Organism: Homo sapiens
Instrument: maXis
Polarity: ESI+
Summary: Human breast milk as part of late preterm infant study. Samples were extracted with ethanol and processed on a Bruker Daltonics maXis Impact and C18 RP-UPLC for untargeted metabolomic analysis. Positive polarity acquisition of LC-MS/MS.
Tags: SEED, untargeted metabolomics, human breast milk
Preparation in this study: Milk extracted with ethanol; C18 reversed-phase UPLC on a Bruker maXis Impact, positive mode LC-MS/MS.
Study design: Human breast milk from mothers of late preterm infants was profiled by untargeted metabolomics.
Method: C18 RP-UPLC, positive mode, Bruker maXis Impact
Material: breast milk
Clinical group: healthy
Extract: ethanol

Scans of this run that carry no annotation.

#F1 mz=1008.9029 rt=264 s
MZ | Relative
--- | ---
126.0532 | 10
183.1488 | 10
186.0733 | 14
204.0855 | 14
211.1454 | 8
215.1382 | 59
226.1183 | 15
282.1786 | 14
286.1735 | 8
323.1710 | 22
366.1380 | 12
409.2428 | 11
426.2332 | 13
436.2549 | 12
438.2344 | 100
439.2373 | 25
511.2861 | 12
598.3036 | 9

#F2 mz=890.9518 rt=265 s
MZ | Relative
--- | ---
120.0790 | 5
198.1232 | 6
226.1177 | 37
227.1191 | 5
243.1089 | 5
244.0919 | 5
261.1190 | 12
318.1436 | 5
323.1704 | 5
341.1444 | 12
358.1716 | 100
359.1754 | 16
438.2352 | 10
471.2572 | 7
473.2421 | 5
636.3041 | 6
846.4412 | 11
847.4428 | 6

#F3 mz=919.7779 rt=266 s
MZ | Relative
--- | ---
169.1326 | 8
183.1484 | 11
211.1430 | 15
215.1381 | 100
216.1414 | 11
280.1646 | 10
282.1810 | 20
286.1744 | 12
298.1745 | 7
390.2293 | 15
390.7307 | 7
425.7479 | 33
426.2429 | 22
455.2730 | 10
482.2891 | 16
482.7918 | 9
496.3119 | 9
538.8337 | 10

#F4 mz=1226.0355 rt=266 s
MZ | Relative
--- | ---
183.1489 | 11
211.1437 | 15
215.1383 | 100
216.1414 | 13
280.1656 | 9
282.1807 | 36
283.1829 | 7
286.1758 | 21
408.2239 | 7
426.2355 | 17
496.3124 | 54
497.3157 | 14
511.2866 | 9
707.4072 | 12
921.5413 | 9
1154.3247 | 10
1154.6562 | 9
1226.0344 | 7

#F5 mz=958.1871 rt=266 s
MZ | Relative
--- | ---
183.1484 | 4
226.1180 | 27
323.1713 | 24
324.1737 | 5
327.1659 | 6
341.1811 | 10
436.2554 | 16
438.2349 | 100
439.2375 | 23
440.2461 | 8
470.2428 | 5
481.2657 | 7
511.2886 | 11
598.3020 | 7
624.3714 | 10
625.3763 | 4
697.3707 | 7
946.5369 | 4

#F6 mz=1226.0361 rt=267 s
MZ | Relative
--- | ---
183.1496 | 11
211.1434 | 18
215.1382 | 100
216.1420 | 14
280.1640 | 8
282.1805 | 44
286.1749 | 25
366.1398 | 8
408.2250 | 8
410.2395 | 7
426.2348 | 18
455.2714 | 8
496.3131 | 54
497.3166 | 13
511.2887 | 10
707.4124 | 12
921.5436 | 9
1154.6553 | 7

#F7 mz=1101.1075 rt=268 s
MZ | Relative
--- | ---
211.1447 | 10
215.1385 | 100
216.1407 | 11
226.1181 | 14
326.2060 | 15
339.2012 | 11
378.2017 | 21
488.2159 | 13
601.2972 | 11
881.4684 | 7
938.0015 | 9
938.5129 | 10
939.0074 | 8
969.5568 | 12
970.0562 | 10
970.5638 | 8
1043.5681 | 6
1101.1066 | 70

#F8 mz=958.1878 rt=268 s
MZ | Relative
--- | ---
183.1487 | 5
226.1176 | 26
323.1705 | 26
324.1736 | 5
327.1663 | 7
341.1811 | 12
397.2433 | 5
436.2546 | 17
438.2347 | 100
439.2374 | 25
440.2445 | 8
470.2431 | 5
481.2656 | 7
511.2869 | 13
598.3032 | 7
624.3724 | 12
625.3770 | 5
697.3705 | 8

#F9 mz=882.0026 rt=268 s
MZ | Relative
--- | ---
136.0750 | 13
171.1489 | 24
199.1435 | 12
215.1381 | 100
216.1422 | 12
233.1272 | 12
261.1232 | 10
378.2023 | 12
464.2267 | 6
568.8145 | 8
604.3331 | 20
604.8354 | 11
660.8762 | 11
661.3753 | 9
691.3503 | 5
717.4142 | 8
717.9201 | 6
812.4460 | 7

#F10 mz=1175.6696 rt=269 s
MZ | Relative
--- | ---
136.0749 | 4
171.1480 | 5
199.1429 | 4
215.1384 | 100
216.1409 | 11
261.1230 | 6
378.2011 | 32
379.2057 | 8
604.3344 | 7
604.8347 | 4
660.8765 | 4
691.3502 | 3
703.4018 | 6
740.3710 | 4
759.9440 | 6
760.4428 | 5
954.5089 | 4
1010.5770 | 4

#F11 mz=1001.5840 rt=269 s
MZ | Relative
--- | ---
126.0531 | 10
185.1285 | 9
204.0862 | 21
226.1177 | 22
233.1276 | 50
261.1237 | 73
262.1279 | 12
279.1334 | 16
323.1711 | 13
354.1751 | 37
355.1816 | 10
376.1856 | 100
377.1925 | 23
453.2450 | 17
475.2577 | 12
552.3176 | 13
876.5206 | 9
890.0253 | 12

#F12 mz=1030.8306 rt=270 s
MZ | Relative
--- | ---
169.1321 | 32
197.1269 | 32
215.1372 | 59
261.1233 | 48
280.1633 | 32
376.1856 | 50
381.7168 | 30
417.2337 | 60
426.2341 | 42
438.2486 | 44
473.7805 | 32
479.2795 | 95
479.7815 | 53
676.3752 | 45
691.8938 | 36
692.3963 | 31
957.5521 | 100
958.5576 | 55

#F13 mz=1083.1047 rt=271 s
MZ | Relative
--- | ---
86.0957 | 40
183.1494 | 54
205.1176 | 40
211.1431 | 40
226.1180 | 66
280.1646 | 48
282.1801 | 38
415.2553 | 53
417.2347 | 77
417.7340 | 48
426.2363 | 74
438.2443 | 73
453.2454 | 43
473.7762 | 60
530.3151 | 45
572.3306 | 66
862.4776 | 54
1083.1034 | 100

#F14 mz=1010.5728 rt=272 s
MZ | Relative
--- | ---
136.0746 | 49
169.1318 | 78
183.1486 | 31
197.1271 | 54
205.1196 | 53
211.1427 | 34
230.1136 | 31
280.1660 | 57
282.1814 | 31
325.1879 | 75
396.2224 | 67
426.2336 | 41
509.3075 | 55
572.3313 | 100
572.8309 | 47
622.3914 | 38
729.4046 | 33
862.4775 | 49

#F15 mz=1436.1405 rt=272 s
MZ | Relative
--- | ---
226.1162 | 6
323.1709 | 6
341.1814 | 5
354.1756 | 6
415.2527 | 7
438.2343 | 100
439.2367 | 23
440.2359 | 6
448.2302 | 6
468.2588 | 4
529.2978 | 8
551.3161 | 7
666.3607 | 8
862.4779 | 14
863.4794 | 7
1059.6296 | 9
1143.6575 | 7
1436.1387 | 63

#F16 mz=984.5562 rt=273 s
MZ | Relative
--- | ---
136.0748 | 8
215.1382 | 100
216.1412 | 13
378.2021 | 21
379.2056 | 6
381.7172 | 4
417.2361 | 8
417.7364 | 4
438.2457 | 9
464.2264 | 4
473.7784 | 7
530.3193 | 6
691.3550 | 4
707.9099 | 4
740.3734 | 4
772.4332 | 6
772.9319 | 6
946.5465 | 4

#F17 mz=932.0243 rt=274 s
MZ | Relative
--- | ---
110.0704 | 27
129.1019 | 24
183.1485 | 23
211.1437 | 44
226.1174 | 19
326.2074 | 39
475.7851 | 19
484.7887 | 34
485.2906 | 17
507.2227 | 35
626.3846 | 20
631.3762 | 18
640.3779 | 52
640.8837 | 28
753.4473 | 35
893.4909 | 17
893.9927 | 23
932.0256 | 100

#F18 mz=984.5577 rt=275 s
MZ | Relative
--- | ---
86.0964 | 3
136.0745 | 8
215.1380 | 100
216.1403 | 13
378.2024 | 18
379.2071 | 5
381.7186 | 4
417.2347 | 7
417.7336 | 4
438.2467 | 12
464.2280 | 4
473.7768 | 7
530.3196 | 6
577.3087 | 4
691.3564 | 4
772.4331 | 6
772.9320 | 5
833.4650 | 4

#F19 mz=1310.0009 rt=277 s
MZ | Relative
--- | ---
136.0742 | 4
215.1382 | 100
216.1418 | 12
300.1697 | 4
369.1922 | 4
378.2021 | 29
379.2043 | 7
387.2031 | 4
468.2614 | 5
577.3098 | 3
740.3724 | 5
854.4169 | 4
906.0330 | 4
906.5356 | 4
954.5084 | 4
955.5652 | 6
956.0673 | 6
1068.5494 | 4

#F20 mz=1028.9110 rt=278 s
MZ | Relative
--- | ---
110.0704 | 13
129.1012 | 40
183.1478 | 15
211.1432 | 32
226.1183 | 15
242.1853 | 28
268.1283 | 10
286.1389 | 13
326.2066 | 32
329.2181 | 26
439.2896 | 10
507.2246 | 17
555.3145 | 13
622.3932 | 10
640.4037 | 24
920.5139 | 10
990.5569 | 11
1028.9115 | 100

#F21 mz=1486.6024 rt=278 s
MZ | Relative
--- | ---
211.1430 | 16
215.1383 | 93
216.1418 | 11
280.1647 | 12
282.1805 | 45
286.1760 | 23
426.2344 | 24
496.3131 | 100
497.3166 | 28
511.2871 | 13
624.3703 | 15
707.4092 | 29
708.4121 | 13
921.5425 | 31
922.5456 | 16
1432.8123 | 13
1433.0668 | 13
1433.3167 | 12

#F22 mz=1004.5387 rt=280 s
MZ | Relative
--- | ---
198.1226 | 3
226.1179 | 22
227.1749 | 3
261.1185 | 6
341.1457 | 8
344.1962 | 3
358.1717 | 100
359.1743 | 18
465.2124 | 3
471.2559 | 8
473.2407 | 6
578.2977 | 3
683.3773 | 4
733.4293 | 5
788.4356 | 4
862.4736 | 5
935.4643 | 8
936.4652 | 5

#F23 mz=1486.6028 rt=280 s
MZ | Relative
--- | ---
211.1435 | 15
215.1380 | 85
216.1417 | 10
280.1642 | 11
282.1810 | 43
286.1755 | 27
408.2236 | 13
410.2415 | 9
426.2341 | 22
496.3127 | 100
497.3163 | 29
511.2861 | 12
624.3721 | 15
636.3740 | 12
707.4099 | 23
708.4127 | 12
921.5413 | 28
922.5425 | 13

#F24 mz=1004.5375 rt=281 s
MZ | Relative
--- | ---
198.1229 | 4
215.1382 | 4
226.1176 | 23
227.1747 | 3
261.1193 | 8
341.1458 | 10
344.1966 | 4
358.1718 | 100
359.1744 | 17
471.2560 | 8
473.2401 | 7
578.2985 | 4
683.3771 | 5
733.4293 | 5
788.4337 | 4
862.4715 | 5
935.4633 | 8
936.4664 | 4

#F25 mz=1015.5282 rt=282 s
MZ | Relative
--- | ---
136.0749 | 11
199.1796 | 15
215.1376 | 11
226.1179 | 25
227.1746 | 26
245.1277 | 13
261.1206 | 10
341.1449 | 9
344.1970 | 9
358.1717 | 100
359.1739 | 21
473.2394 | 15
820.4105 | 19
820.9125 | 19
821.4115 | 10
901.9417 | 11
902.4412 | 11
1015.5283 | 20

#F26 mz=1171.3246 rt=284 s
MZ | Relative
--- | ---
110.0707 | 11
197.1275 | 13
203.1209 | 12
211.1436 | 20
215.1381 | 10
310.2120 | 17
326.2072 | 23
328.1683 | 11
427.2364 | 14
438.3087 | 15
540.3211 | 14
755.4491 | 16
969.5608 | 10
970.0623 | 12
1062.5907 | 12
1062.9269 | 10
1094.2939 | 10
1171.3246 | 100

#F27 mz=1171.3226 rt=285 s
MZ | Relative
--- | ---
110.0698 | 14
183.1484 | 14
197.1279 | 19
203.1219 | 15
211.1434 | 34
226.1172 | 16
231.1147 | 15
310.2128 | 24
326.2064 | 32
328.1683 | 13
427.2369 | 18
438.3065 | 20
540.3199 | 16
755.4544 | 19
969.5605 | 15
970.0573 | 12
1094.6210 | 11
1171.3225 | 100

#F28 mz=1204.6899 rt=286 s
MZ | Relative
--- | ---
226.1182 | 48
233.1265 | 39
261.1223 | 69
279.1325 | 18
323.1711 | 21
327.1657 | 21
354.1773 | 17
376.1862 | 100
377.1913 | 25
436.2537 | 23
453.2467 | 17
475.2555 | 13
511.2864 | 33
552.3113 | 20
624.3700 | 29
1051.5951 | 33
1052.5964 | 17
1165.6779 | 21

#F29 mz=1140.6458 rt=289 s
MZ | Relative
--- | ---
183.1483 | 33
211.1432 | 22
226.1183 | 100
323.1704 | 42
327.1660 | 27
354.1771 | 28
355.2334 | 34
436.2562 | 38
453.2466 | 22
511.2875 | 44
572.3289 | 27
624.3707 | 65
625.3735 | 27
697.3720 | 24
784.9444 | 23
862.4805 | 26
1051.5978 | 54
1052.5991 | 29

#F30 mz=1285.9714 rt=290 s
MZ | Relative
--- | ---
226.1175 | 32
233.1283 | 23
261.1227 | 50
279.1319 | 13
323.1711 | 12
327.1655 | 12
376.1878 | 100
377.1882 | 17
436.2545 | 27
453.2466 | 11
475.2560 | 17
511.2881 | 19
552.3116 | 13
624.3696 | 24
697.3750 | 13
1059.6216 | 14
1165.6738 | 13
1177.6294 | 11

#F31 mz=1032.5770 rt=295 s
MZ | Relative
--- | ---
183.1483 | 13
198.1246 | 14
211.1438 | 19
226.1179 | 85
227.1207 | 9
327.1690 | 11
339.2021 | 12
408.2587 | 16
436.2536 | 37
437.2638 | 11
440.2446 | 9
458.2607 | 100
459.2626 | 23
598.3054 | 10
668.3945 | 11
893.4967 | 12
894.5097 | 10
1028.9113 | 10

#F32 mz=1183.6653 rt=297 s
MZ | Relative
--- | ---
183.1466 | 11
211.1439 | 7
226.1174 | 21
323.1702 | 16
327.1652 | 6
341.1821 | 8
436.2549 | 10
438.2358 | 100
439.2373 | 29
440.2436 | 8
470.2416 | 6
488.2094 | 6
511.2865 | 8
598.2982 | 8
601.2945 | 6
624.3739 | 8
697.3698 | 6
1059.6141 | 12

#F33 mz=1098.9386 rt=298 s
MZ | Relative
--- | ---
116.0699 | 9
183.1478 | 15
211.1442 | 11
226.1171 | 35
286.1385 | 11
323.1717 | 17
341.1822 | 8
388.1640 | 8
436.2566 | 22
438.2344 | 100
439.2365 | 27
440.2440 | 12
458.2560 | 9
507.2333 | 8
511.2898 | 10
527.3196 | 14
624.3735 | 11
1059.6177 | 11

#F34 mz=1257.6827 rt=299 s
MZ | Relative
--- | ---
183.1488 | 22
199.1455 | 13
211.1434 | 25
226.1185 | 47
244.1278 | 15
282.1811 | 17
323.1708 | 30
340.1596 | 20
410.2391 | 52
436.2539 | 13
438.2342 | 100
439.2399 | 22
458.2602 | 25
525.3013 | 65
526.3051 | 13
624.3685 | 16
938.4838 | 17
938.9864 | 17

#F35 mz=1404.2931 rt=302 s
MZ | Relative
--- | ---
226.1183 | 7
227.1043 | 2
323.1712 | 13
324.1719 | 2
341.1819 | 7
436.2556 | 5
438.2345 | 100
439.2379 | 24
440.2437 | 4
511.2880 | 4
551.3191 | 4
624.3737 | 4
625.3754 | 2
640.4034 | 4
1059.6193 | 4
1060.6244 | 3
1373.7869 | 2

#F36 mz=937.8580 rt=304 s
MZ | Relative
--- | ---
120.0797 | 9
183.1478 | 9
187.1069 | 100
188.1100 | 11
211.1424 | 11
226.1179 | 10
227.1747 | 10
282.1802 | 10
318.1444 | 10
340.1609 | 16
410.2398 | 28
438.2340 | 8
453.2465 | 16
473.2386 | 8
566.3298 | 16
596.3399 | 11
683.3756 | 7
862.4720 | 8

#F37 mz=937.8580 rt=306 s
MZ | Relative
--- | ---
120.0799 | 9
183.1483 | 9
187.1069 | 100
188.1105 | 9
211.1438 | 11
226.1178 | 7
227.1748 | 11
282.1808 | 11
318.1444 | 10
340.1612 | 19
410.2402 | 28
453.2454 | 18
473.2392 | 11
566.3307 | 18
596.3400 | 13
683.3762 | 7
733.4305 | 8
862.4723 | 8

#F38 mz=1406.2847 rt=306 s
MZ | Relative
--- | ---
187.1070 | 37
282.1808 | 15
297.1554 | 13
315.1658 | 21
340.1613 | 13
410.2397 | 81
411.2426 | 17
453.2457 | 13
523.3246 | 17
566.3297 | 18
596.3404 | 100
597.3428 | 32
709.4246 | 16
733.4285 | 17
862.4728 | 22
1072.6093 | 28
1073.6134 | 18
1161.6649 | 16

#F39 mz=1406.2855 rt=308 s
MZ | Relative
--- | ---
187.1069 | 39
282.1805 | 17
297.1553 | 13
315.1656 | 22
340.1611 | 13
410.2398 | 85
411.2433 | 19
453.2462 | 15
523.3237 | 16
566.3304 | 20
596.3403 | 100
597.3434 | 33
709.4255 | 17
733.4283 | 17
862.4721 | 22
1072.6102 | 28
1073.6129 | 17
1161.6664 | 13

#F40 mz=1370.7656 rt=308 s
MZ | Relative
--- | ---
226.1185 | 15
227.1021 | 15
244.1285 | 15
282.1807 | 17
340.1607 | 13
410.2397 | 66
411.2427 | 15
453.2453 | 13
523.3239 | 13
525.3036 | 100
526.3058 | 27
566.3302 | 16
638.3878 | 14
733.4298 | 13
862.4716 | 17
1072.6090 | 22
1073.6127 | 13
1090.6278 | 11

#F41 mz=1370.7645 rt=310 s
MZ | Relative
--- | ---
211.1440 | 11
226.1185 | 15
227.1017 | 17
244.1286 | 17
282.1803 | 17
340.1608 | 14
410.2394 | 67
411.2422 | 16
453.2463 | 12
523.3240 | 13
525.3034 | 100
526.3063 | 27
566.3303 | 16
638.3876 | 15
733.4290 | 13
862.4700 | 15
1072.6093 | 16
1073.6127 | 11

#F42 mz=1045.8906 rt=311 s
MZ | Relative
--- | ---
183.1483 | 13
187.1071 | 100
188.1102 | 12
211.1434 | 13
269.1846 | 10
282.1786 | 10
318.1444 | 15
325.2116 | 9
340.1600 | 13
410.2403 | 34
437.2175 | 15
453.2458 | 14
465.2127 | 11
473.2377 | 22
566.3301 | 16
578.2953 | 15
596.3381 | 17
683.3757 | 10

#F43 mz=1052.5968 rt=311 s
MZ | Relative
--- | ---
101.0717 | 8
169.1328 | 7
183.1496 | 42
187.1070 | 36
197.1266 | 15
203.1218 | 17
211.1423 | 51
226.1180 | 19
231.1147 | 8
263.1394 | 17
310.2108 | 10
360.1943 | 100
361.1981 | 20
427.2290 | 7
453.2414 | 9
473.2375 | 14
488.2551 | 9
507.2230 | 8

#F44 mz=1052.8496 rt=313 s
MZ | Relative
--- | ---
155.1170 | 15
169.1331 | 13
183.1489 | 51
187.1069 | 15
198.1239 | 13
203.1206 | 29
211.1429 | 52
226.1182 | 41
263.1408 | 15
310.2116 | 18
354.1761 | 17
360.1934 | 100
361.1950 | 25
362.2000 | 13
436.2602 | 15
452.2836 | 16
511.2885 | 16
624.3667 | 14

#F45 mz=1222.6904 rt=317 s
MZ | Relative
--- | ---
226.1177 | 14
227.1753 | 8
229.1540 | 100
230.1586 | 12
340.1611 | 33
341.1762 | 9
342.2380 | 21
425.2498 | 8
453.2454 | 25
473.2410 | 11
566.3292 | 28
733.4294 | 13
794.4741 | 14
862.4725 | 15
1051.5725 | 14
1052.0757 | 13
1052.5765 | 9
1072.6121 | 15

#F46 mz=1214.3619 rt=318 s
MZ | Relative
--- | ---
183.1481 | 12
226.1177 | 75
227.1208 | 18
229.1528 | 13
340.1611 | 27
341.1820 | 100
342.1873 | 10
344.1976 | 11
410.2399 | 16
453.2422 | 25
473.2360 | 10
537.3017 | 22
566.3308 | 16
733.4331 | 14
776.4647 | 10
862.4784 | 11
1016.6245 | 11
1017.6089 | 10

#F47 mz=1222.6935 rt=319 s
MZ | Relative
--- | ---
226.1183 | 9
227.1735 | 9
229.1537 | 100
230.1570 | 10
340.1617 | 30
342.2380 | 24
425.2510 | 8
453.2453 | 27
473.2385 | 10
566.3314 | 30
733.4265 | 13
794.4768 | 14
862.4749 | 12
1051.5774 | 11
1052.0743 | 13
1052.5720 | 8
1072.6086 | 14
1108.6178 | 7

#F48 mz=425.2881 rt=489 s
MZ | Relative
--- | ---
365.1039 | 12
369.2100 | 3
425.2869 | 100

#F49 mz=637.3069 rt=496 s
MZ | Relative
--- | ---
147.1149 | 8
337.0231 | 21
393.0870 | 25
394.0879 | 6
469.1122 | 6
525.1823 | 24
526.1758 | 12
581.2439 | 100
582.2487 | 31
583.2474 | 8
637.3052 | 37

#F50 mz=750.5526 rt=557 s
MZ | Relative
--- | ---
164.0058 | 12
184.0727 | 39
203.1786 | 14
279.2654 | 17
330.2797 | 6
361.2755 | 57
362.2769 | 10
364.2642 | 20
385.2783 | 7
387.2900 | 100
388.2963 | 15
570.5171 | 8
609.5240 | 19
610.5281 | 8
704.4636 | 7
705.4688 | 6
747.5148 | 13
748.5320 | 7

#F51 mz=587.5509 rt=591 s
MZ | Relative
--- | ---
587.4637 | 4
587.5487 | 100

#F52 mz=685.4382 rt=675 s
MZ | Relative
--- | ---
685.4374 | 100
